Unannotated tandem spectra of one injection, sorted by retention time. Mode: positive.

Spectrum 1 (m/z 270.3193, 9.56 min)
95.0887[10] | 96.0193[9] | 98.1020[6] | 179.0684[4] | 228.2564[4] | 254.2413[6] | 270.3169[100]

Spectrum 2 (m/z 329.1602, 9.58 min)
80.9501[6] | 90.9779[11] | 144.0192[7] | 152.9704[8] | 162.9039[11] | 235.8943[5] | 283.1397[4] | 284.1548[6] | 284.8139[4] | 286.9907[6] | 327.2247[7] | 327.2551[4] | 327.3153[5] | 327.3936[6] | 329.1576[100]

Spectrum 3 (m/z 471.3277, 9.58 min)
138.0522[4] | 147.1151[7] | 197.0757[4] | 215.2027[3] | 227.1779[4] | 239.9938[3] | 283.1698[3] | 306.9917[5] | 352.3289[7] | 370.2161[4] | 381.7912[4] | 398.7597[3] | 424.3540[6] | 425.1844[3] | 425.8204[4] | 468.2316[4] | 468.3601[3] | 469.2053[5] | 469.2620[4] | 469.3564[9] | 471.3275[100]

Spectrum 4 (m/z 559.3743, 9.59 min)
80.9459[4] | 87.0443[9] | 133.0822[9] | 157.1224[8] | 162.0156[4] | 165.1289[5] | 217.1660[4] | 220.9700[5] | 226.9472[4] | 232.0664[6] | 299.0605[5] | 311.2002[10] | 331.1597[4] | 343.7742[5] | 354.1563[5] | 360.2474[5] | 371.2242[4] | 387.2463[8] | 390.9667[4] | 391.2236[4] | 394.2489[4] | 401.1924[4] | 421.3102[4] | 423.3611[6] | 431.1022[5] | 452.1873[6] | 457.2506[5] | 469.3200[5] | 503.2168[6] | 515.3192[9] | 522.4025[6] | 551.2164[4] | 555.4158[4] | 556.3655[7] | 557.3923[10] | 559.3807[100]

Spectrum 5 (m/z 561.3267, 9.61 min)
80.9476[7] | 117.0872[6] | 137.0273[5] | 157.1229[6] | 175.1336[6] | 190.8985[6] | 235.7914[6] | 238.1517[5] | 282.2529[5] | 282.2799[29] | 309.3340[6] | 310.2671[5] | 310.3102[36] | 319.2042[6] | 344.7794[13] | 392.1459[5] | 392.8814[4] | 399.9475[5] | 427.8541[6] | 445.2614[4] | 449.0170[4] | 458.2736[5] | 470.9676[5] | 496.9842[5] | 503.1842[5] | 515.3301[11] | 523.3321[5] | 528.5522[4] | 536.9890[6] | 557.2598[4] | 558.3698[7] | 559.2400[9] | 559.3802[100] | 559.4659[7] | 559.5165[48] | 561.3265[98]

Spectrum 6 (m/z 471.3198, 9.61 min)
80.9503[84] | 82.9429[58] | 96.9206[50] | 118.9706[58] | 145.8359[71] | 216.9294[53] | 244.0872[84] | 251.0339[79] | 280.2345[50] | 286.8230[79] | 297.2365[50] | 304.9899[58] | 379.3260[68] | 425.3037[50] | 426.2276[42] | 429.0472[76] | 431.1043[45] | 451.1742[55] | 451.3288[53] | 454.2011[76] | 468.5685[61] | 468.9690[63] | 469.2811[61] | 469.3094[100]

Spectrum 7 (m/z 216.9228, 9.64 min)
177.1173[73] | 215.0855[100] | 216.9206[53]

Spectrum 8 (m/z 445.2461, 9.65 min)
80.9495[4] | 107.9686[20] | 139.0748[5] | 141.0498[5] | 162.9980[5] | 175.0776[3] | 242.8158[6] | 276.9865[4] | 278.1844[4] | 284.1660[3] | 299.1476[4] | 311.1579[4] | 311.2872[4] | 315.1768[4] | 350.1710[3] | 353.2226[3] | 373.2474[5] | 399.2039[3] | 399.2417[11] | 400.2306[4] | 443.1332[5] | 443.2297[3] | 443.3358[42] | 445.2401[100]

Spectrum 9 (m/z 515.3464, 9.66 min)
151.1068[52] | 168.9105[33] | 171.1147[67] | 188.9109[47] | 190.9060[45] | 246.8394[48] | 256.2586[38] | 257.2658[57] | 265.1092[29] | 269.1505[34] | 283.2706[52] | 284.2673[36] | 284.8739[34] | 300.8482[36] | 306.9225[40] | 308.8447[34] | 312.9796[38] | 317.2396[45] | 345.1601[36] | 347.1423[45] | 349.0415[34] | 349.1198[41] | 381.2727[38] | 427.2753[38] | 433.0115[41] | 469.3744[45] | 470.3210[45] | 475.4498[55] | 479.0213[36] | 497.5010[40] | 509.0788[36] | 512.3206[40] | 512.3808[67] | 512.4281[88] | 512.4940[98] | 513.3517[100]

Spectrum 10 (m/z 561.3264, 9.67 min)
90.9768[5] | 106.9638[2] | 117.0957[3] | 158.0158[3] | 222.9784[3] | 224.1295[3] | 226.9700[3] | 244.9094[3] | 271.3301[3] | 282.2799[23] | 283.2800[4] | 299.3144[3] | 303.2045[2] | 310.3082[7] | 327.3467[2] | 342.9026[2] | 355.2390[3] | 357.1891[2] | 385.1849[2] | 390.9960[4] | 394.9956[3] | 397.3108[2] | 417.1814[3] | 433.0016[3] | 446.2640[3] | 515.3145[3] | 516.3190[4] | 541.3883[2] | 543.8353[3] | 547.3378[2] | 558.2795[5] | 558.3755[3] | 559.1255[8] | 559.3787[43] | 559.5189[41] | 561.3201[100]

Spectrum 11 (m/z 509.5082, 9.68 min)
80.9470[8] | 90.0660[7] | 90.9768[7] | 131.0677[4] | 156.0944[9] | 157.1250[5] | 158.9852[4] | 168.9158[4] | 174.0096[6] | 185.1356[7] | 199.7836[6] | 207.1344[7] | 222.9720[7] | 226.2148[13] | 253.2612[12] | 254.2494[100] | 266.1958[4] | 271.2762[17] | 281.2950[20] | 282.2773[36] | 283.2821[30] | 291.1889[5] | 299.3092[16] | 300.2883[7] | 310.3089[5] | 314.8083[4] | 343.2333[5] | 382.3357[7] | 385.9136[5] | 387.2420[8] | 394.1299[6] | 494.4377[5] | 507.1244[5] | 507.2925[5] | 507.3305[27] | 509.5127[54]

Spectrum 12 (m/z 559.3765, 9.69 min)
87.0437[9] | 88.0475[5] | 90.9743[5] | 97.0648[6] | 118.9714[5] | 133.0877[5] | 158.9616[4] | 181.9502[4] | 225.0739[5] | 247.9696[4] | 251.8263[4] | 257.0105[3] | 262.9486[4] | 268.1064[4] | 273.0924[4] | 277.0266[5] | 284.2888[3] | 300.0768[4] | 309.8932[6] | 363.1349[6] | 391.2124[4] | 392.9903[5] | 405.2313[3] | 454.8598[8] | 457.2765[11] | 495.8527[4] | 510.7627[6] | 515.3229[16] | 526.4442[6] | 533.3423[4] | 540.0447[8] | 555.8537[6] | 556.3651[10] | 557.2345[5] | 557.3718[4] | 559.3821[100]

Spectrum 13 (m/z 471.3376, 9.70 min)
87.0523[5] | 90.9771[4] | 117.0920[5] | 118.0513[6] | 147.1187[6] | 216.9190[3] | 247.1283[3] | 273.0873[6] | 314.8231[5] | 325.3286[5] | 335.3200[5] | 347.0189[4] | 354.2738[3] | 423.3864[4] | 452.3226[3] | 453.3939[5] | 468.2106[4] | 468.2765[3] | 468.3079[4] | 469.2271[5] | 469.2754[4] | 469.3146[5] | 471.3307[100]

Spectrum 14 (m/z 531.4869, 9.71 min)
99.0795[2] | 119.0838[3] | 123.0413[4] | 138.9074[3] | 184.0699[3] | 190.9016[5] | 192.8932[5] | 195.0196[2] | 200.8753[4] | 204.0600[4] | 209.9113[3] | 219.9396[4] | 226.9544[3] | 247.0895[2] | 282.2808[2] | 304.8261[2] | 307.9315[3] | 324.1315[3] | 329.1692[3] | 342.7731[3] | 360.0699[3] | 361.1145[3] | 366.1547[4] | 393.3330[3] | 469.8002[4] | 472.7818[3] | 486.8866[3] | 487.3197[2] | 489.8131[2] | 507.3429[3] | 510.9753[3] | 528.2698[3] | 528.3068[3] | 529.3120[2] | 529.4103[5] | 531.4839[100]

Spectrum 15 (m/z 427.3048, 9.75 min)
80.9490[2] | 90.9767[22] | 111.0063[3] | 149.0211[4] | 163.1507[5] | 190.9005[4] | 203.0709[3] | 210.9549[4] | 238.1818[3] | 247.1643[4] | 258.8881[3] | 315.1341[4] | 340.9757[2] | 385.1882[2] | 393.1833[4] | 425.0487[3] | 425.1319[3] | 425.2808[3] | 425.3517[2] | 427.3021[100]

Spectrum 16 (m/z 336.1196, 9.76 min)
80.9483[7] | 111.1123[8] | 114.0910[8] | 122.9821[8] | 153.1687[7] | 164.0479[14] | 176.0162[7] | 256.1158[9] | 269.9931[9] | 277.1757[6] | 291.1378[7] | 300.0794[10] | 319.2443[11] | 319.2827[6] | 320.3272[12] | 336.1214[100]

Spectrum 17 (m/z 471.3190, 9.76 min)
80.9451[45] | 82.9472[74] | 121.0728[65] | 205.1117[55] | 213.0075[51] | 239.0931[49] | 283.1714[43] | 289.1370[43] | 292.8423[67] | 305.1744[35] | 333.2084[55] | 345.7717[37] | 355.2621[55] | 390.9969[53] | 401.7288[57] | 412.3241[41] | 422.9114[53] | 423.3262[35] | 427.3977[35] | 469.2082[69] | 469.2419[71] | 469.3100[74] | 469.3503[100]

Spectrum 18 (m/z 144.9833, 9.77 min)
121.9664[100] | 122.9595[2] | 131.9632[10] | 132.9650[2] | 144.9832[51]

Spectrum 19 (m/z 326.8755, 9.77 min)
176.9700[71] | 201.1262[77] | 255.1160[100] | 283.1526[97] | 312.3275[65] | 325.1385[87]

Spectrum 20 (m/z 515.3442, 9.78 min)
133.0992[30] | 190.8810[22] | 190.8994[27] | 226.8731[34] | 228.2335[21] | 256.2631[36] | 283.2594[25] | 284.2721[68] | 306.1396[45] | 321.8357[29] | 327.2158[43] | 345.9938[42] | 347.0216[40] | 349.2690[26] | 351.1428[39] | 469.3233[38] | 473.2616[26] | 512.3835[81] | 512.5162[40] | 513.2842[42] | 513.5034[100]

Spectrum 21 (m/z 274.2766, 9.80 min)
102.0946[10] | 233.8994[6] | 239.0288[7] | 274.2747[100]

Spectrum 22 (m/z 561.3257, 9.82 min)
80.9487[5] | 98.9881[5] | 115.9671[6] | 149.0141[5] | 175.1321[4] | 216.8869[4] | 264.1313[4] | 282.2762[8] | 283.1522[3] | 283.2866[6] | 310.3142[20] | 327.3287[5] | 384.7382[4] | 391.1828[4] | 395.1073[5] | 397.1136[4] | 397.3780[5] | 411.2696[3] | 457.2764[4] | 473.2675[4] | 475.0096[5] | 480.9943[3] | 499.0001[5] | 505.1996[7] | 515.3007[10] | 516.2881[3] | 517.3204[4] | 556.8331[3] | 558.4313[4] | 558.4861[4] | 559.1422[7] | 559.2336[4] | 559.3772[98] | 559.4579[7] | 559.5153[52] | 561.3299[100]

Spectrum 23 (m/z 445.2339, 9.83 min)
80.9481[6] | 82.9447[2] | 91.0262[4] | 107.9626[4] | 137.0601[4] | 190.9070[4] | 205.0039[3] | 208.8809[2] | 242.8400[3] | 243.1188[4] | 244.8312[3] | 277.0726[3] | 291.2216[2] | 311.0101[3] | 312.8981[3] | 327.1949[4] | 363.8699[4] | 381.2337[4] | 385.2906[4] | 386.9631[2] | 387.1971[3] | 399.2371[2] | 401.2422[4] | 442.2813[4] | 443.2110[3] | 443.2520[3] | 443.3008[17] | 443.3356[35] | 445.2404[100]

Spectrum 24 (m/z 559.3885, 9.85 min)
80.9441[14] | 87.0453[100] | 90.9776[13] | 117.0876[18] | 140.0428[18] | 145.0862[16] | 200.1239[18] | 206.9166[15] | 219.1609[16] | 224.0619[20] | 225.0520[12] | 226.9504[17] | 244.8743[17] | 306.8835[14] | 310.3100[13] | 321.7934[17] | 372.2377[11] | 377.2508[15] | 386.9934[24] | 389.0453[14] | 447.1830[11] | 458.2822[13] | 471.3166[14] | 472.9628[11] | 493.3426[20] | 511.3795[20] | 515.3084[34] | 515.7498[19] | 518.9930[13] | 539.3405[16] | 556.3667[56] | 556.4272[26] | 557.2054[12] | 557.3759[29] | 557.4399[23] | 557.4991[13]

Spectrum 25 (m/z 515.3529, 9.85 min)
162.9077[4] | 163.1094[7] | 185.8854[4] | 190.9032[19] | 204.0597[4] | 239.9100[5] | 271.1118[6] | 283.2579[5] | 291.1638[7] | 328.9697[5] | 336.7980[7] | 344.0697[4] | 371.2425[6] | 372.9658[7] | 380.9524[4] | 381.7996[6] | 396.9097[4] | 430.1693[4] | 441.0116[6] | 448.3278[4] | 453.7921[5] | 468.3444[5] | 469.3154[9] | 476.9089[7] | 506.2955[6] | 512.2534[4] | 512.3741[4] | 512.5035[9] | 513.3431[4] | 513.4027[11] | 513.4958[15] | 513.5201[15] | 515.3549[100]

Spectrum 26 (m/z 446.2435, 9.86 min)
107.9651[39] | 112.8962[25] | 121.0327[26] | 159.0856[28] | 165.1270[22] | 184.8887[40] | 208.8968[31] | 225.0389[25] | 229.0846[20] | 243.9502[54] | 246.9101[24] | 263.9782[15] | 304.9798[25] | 309.1430[39] | 309.2163[16] | 335.2221[25] | 341.2012[15] | 342.7811[18] | 353.2268[21] | 359.1407[21] | 369.2295[24] | 378.9676[29] | 399.2370[69] | 442.2574[24] | 443.3265[95] | 444.1082[17] | 444.2449[16] | 444.2993[32] | 444.3386[64] | 446.2468[100]

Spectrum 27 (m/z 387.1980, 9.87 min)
82.9432[6] | 90.9758[3] | 184.8830[3] | 216.9212[2] | 219.2484[4] | 268.9987[2] | 283.1768[2] | 284.1502[3] | 314.1353[3] | 331.1628[3] | 341.2012[4] | 342.2078[2] | 385.2206[5] | 385.2545[24] | 385.2903[10] | 387.1983[100]

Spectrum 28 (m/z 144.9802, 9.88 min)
121.9668[100] | 122.9683[6] | 123.9662[3] | 131.9605[29] | 133.9638[4] | 144.9829[31]

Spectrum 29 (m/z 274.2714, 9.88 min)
80.9482[8] | 88.0733[15] | 129.0739[10] | 133.9896[6] | 150.1003[6] | 227.0811[5] | 231.0601[6] | 256.2570[6] | 274.2739[100]

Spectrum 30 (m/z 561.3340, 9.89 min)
89.0408[5] | 126.0510[5] | 154.9877[5] | 168.0780[5] | 181.9412[6] | 205.0524[4] | 209.1558[6] | 222.9717[5] | 223.0926[5] | 256.8127[5] | 282.2223[4] | 282.2834[11] | 299.3230[7] | 305.1100[4] | 310.3135[11] | 319.2738[6] | 330.8421[9] | 353.0026[6] | 361.3678[6] | 377.1439[4] | 394.9908[7] | 420.2586[4] | 423.2797[7] | 458.2895[6] | 459.2829[8] | 461.8844[6] | 469.3086[7] | 503.3264[4] | 513.2595[4] | 515.3173[22] | 543.0297[5] | 558.8741[7] | 559.2242[4] | 559.3046[12] | 559.3771[100] | 559.5145[78]

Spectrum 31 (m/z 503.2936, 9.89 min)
80.9467[19] | 86.0951[29] | 90.9778[22] | 100.1117[28] | 162.9955[35] | 164.9010[19] | 167.9272[31] | 170.1099[26] | 216.9220[31] | 233.1180[19] | 269.0040[24] | 273.1447[18] | 305.0470[38] | 314.8811[38] | 336.9811[27] | 353.1751[18] | 399.2267[29] | 415.2307[18] | 416.9387[15] | 420.3018[15] | 434.8950[30] | 447.1652[21] | 456.9625[18] | 457.2825[77] | 458.2139[16] | 458.2659[17] | 500.2377[33] | 500.3581[23] | 501.1826[40] | 501.2913[21] | 501.3487[100]

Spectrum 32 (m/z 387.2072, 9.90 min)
199.0058[23] | 216.9271[32] | 218.0013[33] | 218.9195[17] | 219.0564[20] | 237.1030[22] | 260.9266[22] | 269.2389[16] | 283.1578[16] | 295.2046[22] | 296.1832[15] | 318.9926[22] | 319.1459[17] | 322.9656[30] | 331.1479[22] | 341.1986[95] | 342.7690[24] | 342.8992[16] | 346.2868[21] | 371.2292[16] | 382.8276[18] | 385.0958[15] | 385.2212[16] | 385.2596[100] | 385.2993[75]

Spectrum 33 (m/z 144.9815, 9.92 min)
121.9661[100] | 131.9632[34] | 132.9641[4] | 144.9813[33]

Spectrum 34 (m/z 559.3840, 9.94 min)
80.9476[7] | 87.0452[9] | 99.0839[8] | 119.0066[5] | 177.9099[5] | 184.9671[4] | 203.1253[11] | 235.9831[4] | 239.1101[6] | 255.1503[5] | 285.1603[6] | 293.2118[6] | 308.9575[5] | 321.8796[5] | 337.1316[7] | 391.9675[5] | 393.0023[4] | 418.2209[5] | 424.9563[5] | 457.2747[5] | 458.0763[5] | 458.9758[5] | 465.5437[6] | 481.4255[4] | 485.3193[4] | 514.0144[6] | 515.2112[6] | 515.3147[11] | 516.3055[6] | 539.3412[6] | 554.2226[6] | 556.2759[5] | 556.3625[11] | 557.3702[20] | 557.5089[5] | 559.3780[100]

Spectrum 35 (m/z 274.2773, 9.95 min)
118.9717[5] | 139.1336[5] | 140.0657[5] | 147.0048[6] | 240.9758[11] | 256.2638[20] | 257.2559[7] | 274.2749[100]

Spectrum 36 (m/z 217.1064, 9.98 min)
80.9482[41] | 82.9449[4] | 90.9745[14] | 151.9406[5] | 158.9662[4] | 217.1049[100]

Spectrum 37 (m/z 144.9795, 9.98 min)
121.9663[100] | 122.9666[3] | 123.9641[6] | 131.9632[20] | 144.9816[58]

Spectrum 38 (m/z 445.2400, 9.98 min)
87.0417[3] | 90.9804[3] | 107.9665[3] | 162.9983[8] | 165.1047[4] | 185.0435[2] | 189.0855[4] | 210.9949[3] | 216.9238[7] | 218.9242[2] | 227.0291[3] | 239.0078[3] | 247.1351[3] | 251.0074[2] | 273.1234[3] | 278.2185[4] | 330.9171[3] | 333.1619[3] | 341.1915[6] | 362.9981[3] | 377.0004[4] | 381.2019[3] | 399.2348[12] | 400.2339[6] | 402.2498[3] | 410.9753[4] | 417.1953[2] | 424.1526[4] | 425.0206[3] | 431.2489[5] | 443.3038[23] | 445.2401[100]

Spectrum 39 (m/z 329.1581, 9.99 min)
90.9795[5] | 151.1504[6] | 158.9553[6] | 163.0002[8] | 187.2353[7] | 204.0785[5] | 235.8922[5] | 237.1166[7] | 273.1029[6] | 283.1512[5] | 284.2969[4] | 286.9883[4] | 293.2142[9] | 327.1113[5] | 327.2224[5] | 327.3939[13] | 329.1577[100]

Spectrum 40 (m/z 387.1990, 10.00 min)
161.0183[6] | 190.1228[3] | 216.9227[6] | 221.0233[4] | 236.0120[4] | 286.9934[7] | 315.1805[4] | 317.1325[7] | 328.1872[5] | 339.2168[4] | 341.1922[15] | 347.9789[4] | 385.1732[4] | 385.2185[10] | 385.2592[41] | 385.3584[6] | 387.1988[100]

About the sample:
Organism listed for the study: Homo sapiens
Mass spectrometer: maXis
Study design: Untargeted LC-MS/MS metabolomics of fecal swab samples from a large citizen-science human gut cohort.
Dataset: AmericanGut3K dataset
